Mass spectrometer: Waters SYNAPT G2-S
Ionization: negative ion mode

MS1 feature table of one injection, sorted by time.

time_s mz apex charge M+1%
244 419.166 1.0e3 - -
244 435.131 9.9e2 - -
244 123.081 7.4e2 - -
244 427.196 5.9e2 - -
244 428.136 4.8e2 - -
244 395.134 4.2e2 - -
244 208.098 3.9e2 - -
244 255.160 3.9e2 - -
244 447.132 3.7e2 - -
244 287.023 3.6e2 - -
244 317.197 2.8e2 - -
244 461.074 2.4e2 - -
244 272.154 2.3e2 - -
244 475.159 2.2e2 - -
244 242.025 2.2e2 - -
244 385.151 1.7e2 - -
245 321.155 1.2e3 - -
245 218.085 9.7e2 - -
245 143.107 7.1e2 - -
245 319.138 6.8e2 - -
245 461.107 5.5e2 - -
245 377.183 3.9e2 - -
245 211.060 3.1e2 - -
245 280.975 2.8e2 - -
245 271.065 2.5e2 - -
245 272.057 2.1e2 - -
245 179.035 1.8e2 - -
246 363.106 2.9e3 - -
246 551.211 2.6e3 - -
246 113.024 2.1e3 - -
246 175.025 2.1e3 - -
246 242.140 1.7e3 - -
246 165.092 1.4e3 - -
246 567.179 1.2e3 - -
246 607.131 7.4e2 - -
246 573.193 7.3e2 - -
246 164.084 6.2e2 - -
246 280.167 4.4e2 - -
246 248.096 3.5e2 - -
246 461.111 3.5e2 - -
246 103.003 3.1e2 - -
246 361.151 3.0e2 - -
246 471.185 2.4e2 - -
246 429.180 2.3e2 - -
246 609.137 1.9e2 - -
246 271.115 1.8e2 - -
247 409.112 1.6e3 - -
247 507.148 7.6e2 - -
247 347.134 5.9e2 - -
247 379.080 5.6e2 - -
247 471.084 4.7e2 - -
247 271.154 4.3e2 - -
247 425.184 3.5e2 - -
247 375.166 3.3e2 - -
247 259.155 3.2e2 - -
247 477.099 2.9e2 - -
247 361.023 2.5e2 - -
247 463.122 2.4e2 - -
247 213.114 2.4e2 - -
247 536.178 2.4e2 - -
247 285.173 2.2e2 - -
247 487.170 1.9e2 - -
248 418.209 1.5e3 - -
248 429.213 4.4e2 - -
248 285.136 2.8e2 - -
248 411.080 2.4e2 - -
248 169.122 1.8e2 - -
249 184.097 1.7e3 - -
249 348.149 1.2e3 - -
249 383.172 7.6e2 - -
249 186.113 6.3e2 - -
249 228.124 6.2e2 - -
249 193.035 4.5e2 - -
249 400.104 2.3e2 - -
249 220.000 2.0e2 - -
249 315.181 1.7e2 - -
249 364.999 1.6e2 - -
250 266.103 1.5e3 - -
250 196.098 8.4e2 - -
250 270.134 6.2e2 - -
250 307.132 4.6e2 - -
250 130.966 4.2e2 - -
250 193.049 2.7e2 - -
250 286.037 2.6e2 - -
250 295.131 2.4e2 - -
250 281.103 2.3e2 - -
251 263.129 1.7e3 - -
251 239.129 1.0e3 1 19
251 305.123 9.5e2 - -
251 297.097 6.3e2 - -
251 331.116 3.6e2 - -
251 491.084 2.6e2 - -
251 309.102 2.4e2 - -
251 519.152 2.1e2 - -
252 199.097 6.4e2 - -
252 139.076 6.3e2 - -
252 405.214 5.9e2 - -
252 294.138 3.5e2 - -
252 415.197 2.9e2 - -
252 204.004 2.9e2 - -
253 214.108 3.1e3 - -
253 489.140 3.1e3 1 28
253 173.082 1.3e3 - -
253 377.182 9.5e2 - -
253 268.120 5.6e2 - -
253 129.092 4.5e2 - -
253 349.152 4.0e2 - -
253 297.171 2.6e2 - -
253 223.063 2.0e2 - -
253 111.008 1.9e2 - -
253 274.011 1.8e2 - -
255 251.129 7.7e2 - -
255 193.051 5.4e2 - -
255 517.083 5.2e2 1 32
255 429.175 5.1e2 - -
255 607.122 2.8e2 - -
255 204.031 2.0e2 - -
255 449.205 2.0e2 - -
255 225.114 2.0e2 - -
255 351.181 1.9e2 - -
256 194.082 3.0e3 1 16
256 243.125 9.2e2 - -
256 371.172 8.4e2 - -
256 278.104 5.2e2 - -
256 351.017 4.9e2 - -
256 545.097 2.1e2 - -
256 283.059 2.1e2 - -
257 389.145 3.0e3 1 13
257 349.003 2.2e3 - -
257 337.032 1.3e3 - -
257 473.110 1.1e3 - -
257 736.157 1.0e3 1 63
257 617.023 7.4e2 - -
257 539.082 6.8e2 - -
257 585.088 6.6e2 - -
257 353.068 6.2e2 - -
257 411.128 5.7e2 - -
257 291.066 5.3e2 - -
257 335.057 4.7e2 1 36
257 495.091 4.4e2 - -
257 647.130 4.4e2 - -
257 563.079 3.7e2 - -
257 615.069 3.6e2 - -
257 535.112 2.6e2 - -
257 758.141 2.4e2 - -
257 267.029 2.2e2 - -
258 268.038 2.3e3 - -
258 171.103 2.3e3 - -
258 359.172 9.4e2 - -
258 925.278 8.8e2 - -
258 268.155 7.0e2 - -
258 601.053 6.8e2 - -
258 435.129 5.2e2 1 32
258 627.140 3.7e2 - -
258 347.171 3.5e2 - -
258 343.916 2.3e2 - -
258 741.213 2.3e2 - -
258 557.062 1.7e2 - -
259 254.140 2.9e3 1 16
259 361.151 1.7e3 1 20
259 604.247 4.7e2 - -
259 443.150 3.3e2 - -
259 172.076 2.8e2 - -
259 346.987 2.5e2 - -
259 499.087 1.7e2 - -
259 360.148 1.6e2 - -
260 153.092 1.2e3 - -
260 793.362 1.2e3 - -
260 387.166 9.0e2 - -
260 219.064 7.4e2 - -
260 322.129 5.2e2 - -
260 627.148 3.2e2 - -
260 626.226 2.7e2 - -
260 215.127 1.7e2 - -
261 350.007 3.9e2 - -
261 299.150 3.5e2 - -
261 227.129 3.5e2 - -
261 271.119 3.2e2 - -
261 351.095 2.4e2 - -
261 162.023 1.9e2 - -
261 433.113 1.8e2 - -
261 196.097 1.6e2 - -
262 292.117 1.4e3 - -
262 199.097 1.2e3 - -
262 175.025 1.2e3 - -
262 277.130 1.1e3 - -
262 284.150 1.0e3 - -
262 413.108 8.5e2 - -
262 243.079 7.7e2 - -
262 347.136 6.7e2 - -
262 169.086 4.3e2 - -
262 407.190 4.2e2 - -
262 193.035 3.8e2 - -
262 266.994 2.2e2 - -
262 229.016 1.8e2 - -
262 295.125 1.7e2 - -
263 113.024 9.1e2 - -
263 155.108 5.8e2 - -
263 221.080 5.3e2 - -
263 201.113 4.3e2 - -
